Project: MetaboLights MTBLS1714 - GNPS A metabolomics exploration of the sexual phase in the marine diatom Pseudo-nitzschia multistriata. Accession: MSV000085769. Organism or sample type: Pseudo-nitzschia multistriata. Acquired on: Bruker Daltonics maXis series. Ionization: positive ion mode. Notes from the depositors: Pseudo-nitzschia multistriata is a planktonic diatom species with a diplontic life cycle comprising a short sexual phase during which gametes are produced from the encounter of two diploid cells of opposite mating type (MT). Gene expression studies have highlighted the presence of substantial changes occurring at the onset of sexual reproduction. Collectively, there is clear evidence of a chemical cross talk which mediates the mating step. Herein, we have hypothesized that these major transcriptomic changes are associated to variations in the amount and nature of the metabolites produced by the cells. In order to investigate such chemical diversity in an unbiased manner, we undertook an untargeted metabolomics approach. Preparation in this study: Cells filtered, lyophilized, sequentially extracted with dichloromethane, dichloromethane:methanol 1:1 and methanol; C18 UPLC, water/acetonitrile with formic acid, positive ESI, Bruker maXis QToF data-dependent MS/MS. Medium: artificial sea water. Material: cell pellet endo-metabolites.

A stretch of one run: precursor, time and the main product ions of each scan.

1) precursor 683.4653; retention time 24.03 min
636.4515 100
595.3761 54
637.4543 42
596.3781 21
621.4279 14
638.4583 8
622.4308 7
432.3000 6
597.3817 4
613.4818 3

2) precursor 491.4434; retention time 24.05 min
491.4432 100
489.4261 10
235.1674 7

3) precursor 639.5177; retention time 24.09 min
639.5165 100
637.5488 1

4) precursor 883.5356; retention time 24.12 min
609.2706 100
503.2442 49
475.2130 24
591.2598 23
608.2629 17
476.2206 16
461.1973 15
460.2255 14
883.5361 14
477.2285 12
489.2285 12
488.2201 11
459.2183 9
521.2545 8
421.2382 8
461.2324 8
462.2047 8
447.2168 7
593.2758 7
420.2310 6
433.2388 6
445.2028 6

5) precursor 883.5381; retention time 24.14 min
609.2703 100
503.2442 53
475.2132 28
591.2599 22
608.2621 20
476.2207 17
461.1975 16
477.2283 14
460.2255 13
488.2206 11
489.2280 11
521.2545 10
421.2390 10
459.2177 10
883.5355 9
447.2170 9
462.2047 8
461.2320 8
420.2309 7
457.2378 6
485.2331 6
531.2392 6

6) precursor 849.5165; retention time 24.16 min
849.5153 100
461.2321 12
460.2249 12
447.2172 11
445.2010 10
433.2375 8
446.2074 8
431.1863 8
847.6043 7
459.2165 7
419.2230 7
445.2379 7
847.5366 6
432.1933 5
789.4954 5

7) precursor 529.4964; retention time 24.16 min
529.4952 100
527.4797 18
527.4440 5

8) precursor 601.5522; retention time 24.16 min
599.5376 100
601.5522 93
543.5137 8
599.4965 5

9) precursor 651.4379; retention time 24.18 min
651.4380 100
523.2817 3
649.4500 2

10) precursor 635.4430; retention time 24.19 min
635.4438 100
605.3963 10
606.3995 6
243.1353 4
228.1132 2
633.4549 2
620.4212 1
607.4055 1

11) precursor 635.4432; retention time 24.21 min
635.4435 100
605.3964 12
606.4003 5
243.1359 5
228.1122 2
607.4022 1
620.4193 1
579.3811 1
577.3638 1
575.3480 1
549.3307 1
244.1391 1
401.2448 1
547.3178 1
563.3477 1
578.3693 1
387.2296 1
621.4236 1
633.4564 1
377.2839 1
226.9527 1

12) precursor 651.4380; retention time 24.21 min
651.4387 100
523.2827 2
537.2991 1
538.3033 1
524.2857 1
649.4477 1

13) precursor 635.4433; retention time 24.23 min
635.4437 100
605.3965 13
606.3995 6
243.1362 5
228.1122 2
577.3663 1
607.4026 1
620.4207 1
579.3802 1
575.3503 1
377.2852 1
563.3505 1
578.3705 1
244.1390 1
401.2451 1
547.3206 1
621.4240 1

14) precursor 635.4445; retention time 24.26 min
635.4440 100
605.3965 15
606.4004 6
243.1360 5
228.1128 2
607.4038 2
620.4210 1
377.2843 1
577.3663 1
579.3796 1
244.1398 1
563.3486 1
401.2453 1
578.3687 1
575.3486 1
633.4584 1
549.3337 1
378.2881 1
547.3185 1
564.3527 1

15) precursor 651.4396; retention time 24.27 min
651.4381 100
649.4511 3
523.2826 2

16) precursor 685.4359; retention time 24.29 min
685.4366 100

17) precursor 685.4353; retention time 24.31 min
685.4349 100

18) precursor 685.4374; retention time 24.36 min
685.4349 100

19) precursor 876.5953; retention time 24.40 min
874.5811 100
873.5784 28
462.2332 25
461.2284 25
595.2795 20
535.2610 19
594.2762 19
460.2233 17
463.2372 16
534.2574 13
447.2104 13
446.2060 10
448.2181 10
596.2839 9
434.2411 8
536.2626 8
593.2722 8
435.2464 7
433.2350 7
432.1894 7
507.2295 7
433.1940 6

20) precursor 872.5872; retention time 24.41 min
872.5764 100
460.2245 75
593.2756 69
533.2545 64
461.2314 62
459.2175 47
445.2017 33
433.2380 30
505.2228 27
446.2082 27
594.2789 27
431.1862 26
534.2577 25
447.2162 25
592.2681 20
462.2356 19
434.2433 16
432.1917 15
473.2330 10
506.2260 10
448.2210 9
417.2070 8

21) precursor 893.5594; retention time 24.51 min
539.2416 100
893.5550 58
540.2449 38
615.2577 29
510.2018 26
524.2177 14
616.2607 12
511.2044 9
541.2478 7
525.2208 5
509.1946 4
583.2316 4
523.2095 4
495.1787 4
614.2504 3
538.2327 3
617.2628 2

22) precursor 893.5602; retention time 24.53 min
539.2410 100
893.5538 58
540.2444 34
615.2568 32
510.2016 24
616.2599 12
524.2172 11
511.2057 8
541.2477 7
583.2313 4
614.2492 4
509.1942 4
525.2205 4
495.1787 4
538.2319 3
523.2086 3
617.2609 3

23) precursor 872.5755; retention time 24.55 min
872.5770 100
460.2250 65
593.2758 63
533.2549 56
461.2320 53
459.2180 40
445.2023 29
433.2385 26
446.2086 24
594.2791 24
505.2234 23
431.1867 22
447.2167 22
534.2582 22
592.2682 19
462.2361 16
432.1921 13
434.2436 13
473.2335 9
506.2266 9
448.2213 7
417.2076 7

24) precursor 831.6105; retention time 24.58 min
831.6105 100
317.2104 6
603.4014 6
829.5952 4

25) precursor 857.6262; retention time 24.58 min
857.6249 100
855.6096 32
91.0547 4
93.0702 4
609.4500 3

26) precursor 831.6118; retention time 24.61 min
831.6116 100
603.4011 5
317.2090 5
829.5940 3

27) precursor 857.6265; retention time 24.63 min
857.6269 100
855.6105 21
317.2105 5
603.4042 3
609.4489 3

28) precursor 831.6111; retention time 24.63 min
831.6115 100
317.2087 7
829.5934 6

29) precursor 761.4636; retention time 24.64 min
761.4645 100
445.2026 17
460.2253 17
461.2329 14
433.2395 13
446.2088 11
431.1869 10
447.2169 9
459.2185 8
505.2240 7
417.2073 6
432.1923 5
419.2217 4
434.2444 4
462.2362 3
403.1920 3
431.2226 3
474.2411 3
445.2394 3
432.2299 3
473.2342 3
433.2003 3

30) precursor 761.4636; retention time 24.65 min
761.4639 100
445.2031 14
460.2252 13
461.2329 13
433.2386 13
446.2089 11
431.1870 10
447.2166 9
459.2181 9
432.1921 6
434.2436 6
505.2229 5
417.2077 5
419.2232 4
473.2343 4
445.2385 4
418.2141 4
431.2227 4
462.2368 4
533.2559 3
403.1912 3
701.4407 3

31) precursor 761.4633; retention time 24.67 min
761.4636 100
445.2022 14
460.2248 14
433.2386 12
461.2321 11
431.1862 10
446.2079 10
447.2163 9
459.2176 8
432.1913 7
417.2068 5
505.2224 5
434.2428 5
473.2332 4
419.2219 4
462.2361 3
431.2231 3
533.2549 3
701.4405 3
418.2137 3
432.2282 3
403.1916 3

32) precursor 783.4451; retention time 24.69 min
783.4456 100
122.0964 27
123.0925 10
663.4545 9
124.0870 7

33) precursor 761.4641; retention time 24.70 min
761.4645 100
445.2023 16
460.2253 15
461.2325 14
446.2085 13
433.2386 13
431.1867 12
447.2169 9
459.2179 9
432.1927 6
434.2435 6
505.2242 6
417.2076 6
419.2228 5
418.2136 4
473.2338 4
431.2226 4
462.2357 4
701.4423 4
433.1987 3
533.2541 3
432.2294 3

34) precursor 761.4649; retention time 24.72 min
761.4632 100
445.2019 20
460.2250 16
433.2384 16
461.2321 15
446.2082 14
431.1867 13
447.2165 11
459.2182 10
432.1915 8
505.2227 7
434.2433 6
417.2074 6
419.2220 5
473.2333 5
431.2225 4
533.2543 4
418.2130 4
462.2368 4
445.2381 4
403.1917 3
701.4413 3

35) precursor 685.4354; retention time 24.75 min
685.4354 100
683.5936 2

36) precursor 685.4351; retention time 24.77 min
685.4360 100
683.5945 2

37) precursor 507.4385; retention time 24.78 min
507.4389 100
505.4581 3

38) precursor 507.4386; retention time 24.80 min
507.4383 100
505.4578 5

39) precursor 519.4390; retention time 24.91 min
519.4382 100
517.3698 13

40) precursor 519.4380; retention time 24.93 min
519.4390 100
517.3705 5
517.4576 2

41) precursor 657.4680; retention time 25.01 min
589.4798 100
590.4824 37
90.9767 16
591.4861 7
655.5643 4
655.5973 3

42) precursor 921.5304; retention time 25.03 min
625.2211 100
627.2205 38
626.2252 38
643.2313 31
537.2059 16
645.2307 14
644.2344 14
903.5167 14
628.2220 10
904.5221 10
921.5316 8
905.5181 8
483.2180 8
522.1832 7
523.1887 7
592.2631 6
539.2037 6
642.2222 6
493.1777 6
646.2332 6
538.2080 5
496.1651 5

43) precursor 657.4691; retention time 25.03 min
589.4801 100
590.4837 37
90.9771 15
591.4851 7

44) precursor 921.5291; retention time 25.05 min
625.2218 100
626.2240 40
627.2205 36
643.2312 34
644.2339 17
903.5173 14
537.2052 12
645.2310 12
904.5225 9
628.2227 8
522.1804 8
905.5222 6
642.2227 6
483.2169 6
523.1885 6
538.2078 6
508.1609 5
921.5273 5
593.1963 5
478.1935 5
591.2632 5
496.1650 4

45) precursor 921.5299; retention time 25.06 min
625.2215 100
626.2245 39
643.2321 33
627.2210 33
644.2359 20
645.2295 15
903.5195 15
537.2047 14
628.2229 10
522.1807 9
904.5234 9
464.1755 8
921.5278 8
483.2184 8
523.1887 8
538.2104 7
520.1671 7
495.1565 6
905.5185 6
478.1907 5
565.2012 5
499.2097 5

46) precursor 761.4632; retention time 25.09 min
761.4638 100
460.2248 15
445.2032 14
433.2388 14
431.1860 12
459.2178 11
461.2312 10
417.2060 9
447.2174 9
446.2085 9
701.4434 8
432.1921 6
505.2241 5
432.2281 5
431.2221 5
434.2428 5
702.4449 5
473.2355 4
403.1915 4
418.2135 4
433.1985 4
462.2372 3

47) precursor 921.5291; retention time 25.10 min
625.2219 100
626.2253 43
643.2317 34
627.2200 31
644.2347 14
628.2228 13
537.2059 13
645.2308 12
904.5234 11
903.5196 10
921.5312 7
522.1801 7
905.5206 6
593.1956 5
539.2027 5
483.2178 5
464.1747 4
523.1845 4
642.2247 4
507.1567 4
495.1605 4
493.1785 4

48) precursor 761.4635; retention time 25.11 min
761.4637 100
460.2252 17
445.2020 15
433.2381 15
461.2318 14
431.1863 11
701.4427 10
446.2090 9
447.2153 8
459.2175 8
417.2072 7
432.1917 6
434.2414 5
702.4449 5
445.2376 4
462.2355 4
505.2253 4
419.2213 4
473.2319 4
533.2535 4
418.2138 3
431.2218 3

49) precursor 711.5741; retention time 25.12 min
711.5747 100
636.4516 3
709.6011 2

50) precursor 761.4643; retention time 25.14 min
761.4642 100
460.2256 22
445.2025 21
433.2390 21
461.2327 18
446.2084 16
431.1873 15
459.2182 12
447.2175 11
417.2073 9
701.4416 9
431.2222 8
434.2437 7
432.1925 7
445.2376 6
462.2363 6
474.2404 6
419.2231 6
473.2333 6
433.2008 5
505.2225 5
403.1920 5

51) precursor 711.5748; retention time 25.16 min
711.5742 100
636.4515 7
637.4547 7
595.3788 6
709.6086 4

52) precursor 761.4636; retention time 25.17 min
761.4643 100
445.2021 18
460.2252 17
433.2383 16
461.2322 14
446.2077 14
431.1868 11
447.2161 9
459.2187 9
701.4417 7
432.1934 7
417.2076 6
434.2427 5
419.2219 5
462.2366 5
505.2238 5
473.2337 5
418.2135 5
431.2238 4
445.2379 4
702.4455 4
432.2288 4

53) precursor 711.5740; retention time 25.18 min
711.5751 100
636.4502 25
595.3752 14
637.4551 12
596.3781 6
709.6078 6
621.4272 4

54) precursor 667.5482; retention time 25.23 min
667.5486 100

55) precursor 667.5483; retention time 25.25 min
667.5480 100

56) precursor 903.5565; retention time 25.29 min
459.2178 100
903.5621 86
661.3008 82
575.2646 67
460.2233 67
473.2333 63
487.2481 33
662.3045 32
461.2292 29
576.2684 28
474.2375 27
505.2233 20
515.2427 19
445.2378 17
488.2526 16
901.6514 16
445.2012 12
446.2073 11
447.2147 11
444.2291 10
459.2543 10
625.2664 10

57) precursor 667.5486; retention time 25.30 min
667.5480 100

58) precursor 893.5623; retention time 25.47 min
893.5555 100
539.2416 77
615.2579 43
540.2443 30
510.2031 25
616.2610 16
524.2186 14
511.2064 8
525.2202 5
541.2485 5
495.1802 4
509.1951 4
614.2491 4
523.2083 4
583.2333 3
617.2648 3
538.2339 2

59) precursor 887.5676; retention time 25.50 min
887.5683 100
460.2240 22
459.2181 20
461.2321 17
433.2385 12
445.2018 12
447.2169 9
446.2086 9
533.2553 8
431.1862 7
473.2334 7
505.2232 7
885.6585 6
434.2447 5
432.1921 5
462.2375 4
445.2384 4
474.2395 3
432.2292 3
519.2394 3
885.5882 3
433.2003 3

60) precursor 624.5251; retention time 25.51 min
624.5251 100
622.0286 6

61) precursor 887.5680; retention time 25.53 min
887.5676 100
460.2246 26
461.2318 22
459.2185 21
445.2027 14
433.2390 13
447.2173 13
505.2238 11
533.2552 11
431.1867 11
446.2089 10
473.2339 8
462.2361 7
434.2445 6
474.2402 6
432.1927 5
534.2577 5
519.2388 4
448.2224 4
487.2493 4
417.2075 4
445.2383 4

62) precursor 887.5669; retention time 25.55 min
887.5670 100
460.2239 29
459.2176 25
461.2322 22
433.2378 14
445.2018 13
447.2170 12
505.2227 11
446.2082 11
533.2538 11
431.1862 10
473.2334 8
462.2358 7
434.2440 7
432.1912 6
474.2378 6
445.2376 4
448.2202 4
487.2484 4
417.2069 4
419.2216 4
534.2578 4

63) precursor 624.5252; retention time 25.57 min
624.5253 100
622.0287 14
